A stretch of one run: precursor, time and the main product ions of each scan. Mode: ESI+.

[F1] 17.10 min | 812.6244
86.0868	9
184.0652	14
500.8899	11
502.3514	17
545.9606	9
627.5260	16
628.5289	44
779.8604	10
786.5696	11
812.6317	100

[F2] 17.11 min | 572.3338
124.9919	89
287.1233	72
313.2748	100
315.1410	75
427.2351	92
437.9692	74
445.0052	74
506.3513	64
559.9049	64
570.4330	75

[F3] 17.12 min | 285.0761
92.0494	5
98.9908	3
105.0276	4
116.9811	5
118.0582	5
119.0631	5
122.9931	2
165.0830	4
259.0691	6
285.0762	100

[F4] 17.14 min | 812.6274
109.1077	11
124.9971	14
125.9952	9
342.3254	12
506.3542	11
627.5256	19
628.5351	44
744.5430	9
796.5452	11
812.6219	100

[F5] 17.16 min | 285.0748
104.0534	3
116.0454	4
127.0158	3
143.0559	4
220.0948	4
255.0587	3
257.0988	3
259.0740	4
274.0891	4
285.0745	100

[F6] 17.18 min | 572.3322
98.9853	86
104.1014	50
107.0813	56
124.9986	100
328.1319	54
376.9392	67
403.1801	51
405.0242	67
415.2270	60
450.9793	60

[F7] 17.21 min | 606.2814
102.0840	33
104.1014	34
271.2390	33
305.0079	24
322.0107	100
507.9123	29
559.8090	26
560.0008	31
588.2804	37
589.4251	26

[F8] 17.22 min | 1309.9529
104.1041	10
184.0736	6
524.3671	100
525.3704	32
784.5786	10
786.5898	48
787.5935	24
788.6036	11
1307.9523	8
1309.9534	25

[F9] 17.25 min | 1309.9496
104.1039	29
524.3663	100
525.3679	34
526.3793	8
784.5801	12
785.5935	7
786.5968	56
787.5978	36
1307.9540	7
1309.9559	37

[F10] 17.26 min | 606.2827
102.0865	49
322.0062	100
323.0128	70
327.0083	28
360.0237	30
453.2632	28
496.2975	28
518.2826	34
524.3505	47
590.2866	27

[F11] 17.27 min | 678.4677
98.9806	3
104.1090	9
124.9943	14
546.3427	15
547.3484	7
561.4818	3
562.3113	4
676.3181	5
676.4492	9
678.4642	100

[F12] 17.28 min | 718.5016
98.9823	3
184.0667	5
285.0690	3
546.3487	4
562.3047	4
606.2541	3
715.4560	3
716.2831	6
716.4838	32
718.4973	100

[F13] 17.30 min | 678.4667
104.1088	10
105.1134	4
124.9964	6
486.9504	4
502.3157	10
527.3671	4
546.3448	10
547.3466	5
676.4391	22
678.4647	100

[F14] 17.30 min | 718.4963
104.1164	4
124.9959	10
184.0735	11
280.2435	5
499.1385	5
546.3336	10
590.2663	4
716.2539	5
716.4665	15
718.4906	100

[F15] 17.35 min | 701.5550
98.9840	4
124.1156	3
124.9996	12
184.0649	8
308.2248	3
364.3189	3
624.4977	3
683.5377	3
684.5705	3
701.5488	100

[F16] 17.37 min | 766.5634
104.0984	5
107.0816	6
467.8268	5
524.3443	11
526.3321	5
546.3373	5
567.9418	4
623.5112	12
624.4891	9
766.5669	100

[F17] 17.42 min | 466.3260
284.1824	16
291.9491	23
294.3148	19
296.3052	15
312.3141	32
325.2926	14
350.9630	15
414.3571	15
449.3254	31
466.3195	100

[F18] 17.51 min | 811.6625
104.0992	12
105.1142	10
125.0009	25
184.0786	20
502.5016	10
627.5317	45
628.5328	28
685.3784	9
808.5714	11
811.6663	100

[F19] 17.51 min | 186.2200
98.9606	25
116.9665	100
130.1549	29

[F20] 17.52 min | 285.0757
106.0823	3
117.0548	5
118.0644	4
119.0671	4
122.9964	5
140.0240	4
143.0717	5
193.1015	4
257.0840	4
285.0774	100

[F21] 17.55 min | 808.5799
104.1024	11
124.9961	22
184.0717	49
613.8378	12
625.5155	21
626.5216	14
627.5323	35
750.5222	11
793.7031	11
808.5701	100

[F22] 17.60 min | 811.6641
98.9772	17
104.0997	15
105.0992	7
124.9951	36
184.0830	33
627.5233	49
628.5377	11
629.5579	10
794.6600	9
811.6657	100

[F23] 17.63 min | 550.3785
104.1024	24
124.9897	9
356.1982	5
389.9685	6
415.3197	5
527.8359	6
532.3786	14
533.3731	6
534.4074	5
550.3840	100

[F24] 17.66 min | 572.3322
103.0423	11
104.1117	11
124.9971	23
184.0692	18
257.9396	13
295.9974	12
358.9432	10
400.8168	12
506.4617	14
572.3350	100

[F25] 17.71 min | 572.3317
124.9969	16
184.0677	10
302.2342	7
371.2304	8
432.9603	7
452.1444	7
501.9499	7
532.1037	7
553.3151	7
572.3266	100

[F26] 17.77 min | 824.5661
397.3913	79
440.3183	51
459.0035	56
485.1308	52
502.3311	58
502.4545	51
525.2114	60
592.5835	60
806.5870	53
824.5636	100

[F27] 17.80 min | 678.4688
104.1061	3
124.9988	11
184.0690	5
359.0541	3
539.0689	3
564.0419	3
633.7881	3
675.4282	2
676.4479	12
678.4749	100

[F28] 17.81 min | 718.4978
104.1007	3
124.9970	14
415.2682	3
483.1655	3
508.9096	4
564.5016	3
604.0483	3
636.7287	3
716.4879	11
718.4958	100

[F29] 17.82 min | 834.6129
170.1396	67
317.1798	54
319.2036	48
340.2940	53
462.1396	64
503.3451	47
579.2766	45
636.4096	58
652.5424	100
653.5513	46

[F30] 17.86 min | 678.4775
98.9815	10
104.1018	3
124.9990	14
184.0637	8
346.0171	3
361.2672	3
478.9041	4
675.4340	4
676.4660	13
678.4677	100

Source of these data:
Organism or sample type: Homo sapiens
MS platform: micrOTOF-Q II
Study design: Hospitalized patients with moderate or severe COVID-19 were enrolled in a randomized trial of chloroquine plus placebo versus chloroquine plus colchicine. Blood samples were profiled by LC-MS metabolomics to describe the clinical profile and systemic inflammation.
Sample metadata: extract: acetonitrile-methanol (1:1); method: reverse phase C18, ESI positive, micrOTOF-Q II; material: blood; clinical group: COVID-19 (SARS-CoV-2), hospitalized
Project: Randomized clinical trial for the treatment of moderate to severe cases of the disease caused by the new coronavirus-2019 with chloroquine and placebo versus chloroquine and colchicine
